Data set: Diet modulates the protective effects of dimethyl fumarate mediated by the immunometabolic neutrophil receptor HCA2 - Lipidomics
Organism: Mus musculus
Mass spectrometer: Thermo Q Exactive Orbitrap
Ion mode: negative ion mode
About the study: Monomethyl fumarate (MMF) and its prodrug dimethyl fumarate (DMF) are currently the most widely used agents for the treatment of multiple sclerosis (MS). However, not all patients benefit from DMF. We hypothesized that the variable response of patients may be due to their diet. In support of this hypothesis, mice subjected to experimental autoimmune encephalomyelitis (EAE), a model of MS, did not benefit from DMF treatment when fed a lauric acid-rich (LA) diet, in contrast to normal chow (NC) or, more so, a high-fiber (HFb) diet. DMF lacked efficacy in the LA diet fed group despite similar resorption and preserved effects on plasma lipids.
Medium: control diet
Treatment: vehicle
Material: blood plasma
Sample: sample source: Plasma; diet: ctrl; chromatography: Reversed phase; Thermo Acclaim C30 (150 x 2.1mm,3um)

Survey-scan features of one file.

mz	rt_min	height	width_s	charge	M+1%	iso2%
347.0027	1.49	5.8e5	15	-	-	-
273.0726	1.49	2.5e5	16	-	-	-
659.0710	1.49	1.6e5	10	-	-	-
449.2753	1.49	1.4e5	10	-	-	-
359.1896	1.54	2.8e5	15	-	-	-
315.1270	1.54	2.6e5	8	-	-	-
439.2461	1.54	2.6e5	11	-	-	-
327.2174	1.54	1.7e5	14	-	-	-
725.0215	1.54	1.6e5	24	-	-	-
747.0064	1.54	1.4e5	27	-	-	-
485.2908	1.54	1.1e5	11	-	-	-
740.9928	1.54	8.2e4	15	-	-	-
300.0048	1.58	4.7e5	40	-	-	-
331.1913	1.58	2.9e5	8	-	-	-
687.0693	1.58	2.6e5	21	-	-	-
731.0346	1.58	2.2e5	17	-	-	-
257.1758	1.58	1.9e5	16	-	-	-
709.0534	1.58	1.8e5	24	-	-	-
496.3045	1.58	1.4e5	6	-	-	-
283.1914	1.58	1.1e5	14	-	-	-
507.3318	1.58	9.6e4	8	-	-	-
762.9805	1.58	5.8e4	13	-	-	-
405.2641	1.61	7.1e5	13	1	32	-
365.0232	1.61	5.2e5	11	-	-	-
283.1549	1.61	4.8e5	19	1	18	-
497.1672	1.61	3.2e5	13	1	49	-
309.0405	1.61	2.8e5	11	-	-	-
367.0203	1.61	2.3e5	11	-	-	-
665.0861	1.61	2.2e5	29	-	-	-
270.1709	1.61	1.5e5	8	-	-	-
681.0549	1.61	1.2e5	31	-	-	-
715.0664	1.61	1.0e5	13	-	-	-
497.3482	1.61	9.0e4	11	-	-	-
315.1357	1.61	7.3e4	8	-	-	-
487.3060	1.61	7.2e4	10	-	-	-
255.1601	1.61	7.1e4	8	-	-	-
341.9993	1.63	4.9e5	43	1	16	-
419.0785	1.63	1.7e5	8	-	-	-
671.1019	1.63	1.6e5	14	-	-	-
451.2697	1.63	1.5e5	11	-	-	-
649.1199	1.63	1.4e5	26	-	-	-
438.2130	1.63	1.2e5	8	-	-	-
753.0210	1.63	1.0e5	15	-	-	-
693.0838	1.63	9.9e4	17	-	-	-
431.2201	1.67	1.6e5	11	-	-	-
491.3376	1.67	1.3e5	13	-	-	-
501.3222	1.67	1.3e5	12	-	-	-
680.0499	1.67	9.0e4	27	-	-	-
696.0185	1.67	6.6e4	41	-	-	-
393.2280	1.67	4.9e4	9	-	-	-
311.2225	1.72	3.5e5	14	1	21	-
395.2435	1.72	3.2e5	11	1	17	-
293.1757	1.72	2.4e5	20	-	-	-
1032.0737	1.72	7.5e4	7	1	37	-
301.0080	1.72	5.0e4	14	-	-	-
263.1650	1.75	2.0e5	13	1	19	-
391.2852	1.75	1.8e5	14	1	28	-
499.3071	1.75	5.0e4	10	-	-	-
544.3045	1.75	4.6e4	14	-	-	-
1010.0920	1.75	4.5e4	12	-	-	-
420.2180	1.78	1.1e5	12	-	-	-
267.1137	1.78	7.8e4	10	-	-	-
349.2381	1.78	4.9e4	9	-	-	-
254.1221	1.78	4.9e4	6	-	-	-
539.3040	1.78	4.5e4	9	-	-	-
343.9730	1.78	4.5e4	22	-	-	-
994.1230	1.78	4.2e4	16	-	-	-
316.0446	1.80	8.6e4	57	-	-	-
387.2751	1.80	6.8e4	10	-	-	-
449.3273	1.80	6.8e4	21	-	-	-
702.0322	1.80	6.3e4	32	-	-	-
703.0386	1.82	1.1e5	37	-	-	-
545.1452	1.82	1.0e5	11	1	31	-
655.4432	1.82	8.6e4	20	-	-	-
485.3271	1.82	7.5e4	13	-	-	-
313.2383	1.86	4.8e5	20	1	18	-
445.2958	1.86	5.4e4	15	-	-	-
343.0626	1.86	5.1e4	10	-	-	-
283.1914	1.88	7.2e4	13	1	22	-
499.2851	1.88	6.9e4	10	-	-	-
487.3431	1.88	4.2e4	26	-	-	-
305.0314	1.91	4.8e4	10	-	-	-
375.2540	1.91	4.7e4	9	-	-	-
295.1914	1.91	4.1e4	15	-	-	-
403.0658	1.94	1.1e5	11	1	15	-
277.1808	1.97	1.5e5	10	1	18	-
457.3327	1.99	1.2e5	13	1	43	-
309.2071	1.99	6.6e4	22	1	17	-
335.1866	1.99	4.4e4	9	-	-	-
297.1529	2.01	2.2e5	13	1	20	11
688.9983	2.01	4.9e4	43	-	-	-
377.2698	2.04	2.0e5	12	1	29	-
710.9797	2.06	7.4e4	36	-	-	-
485.0691	2.08	4.0e5	13	1	22	12
536.2996	2.08	7.7e4	18	1	36	-
521.0459	2.08	6.0e4	10	-	-	-
387.0348	2.08	4.9e4	13	-	-	-
485.3276	2.10	8.3e4	15	-	-	-
285.2072	2.10	6.5e4	10	1	18	-
610.3157	2.15	1.5e5	11	1	41	-
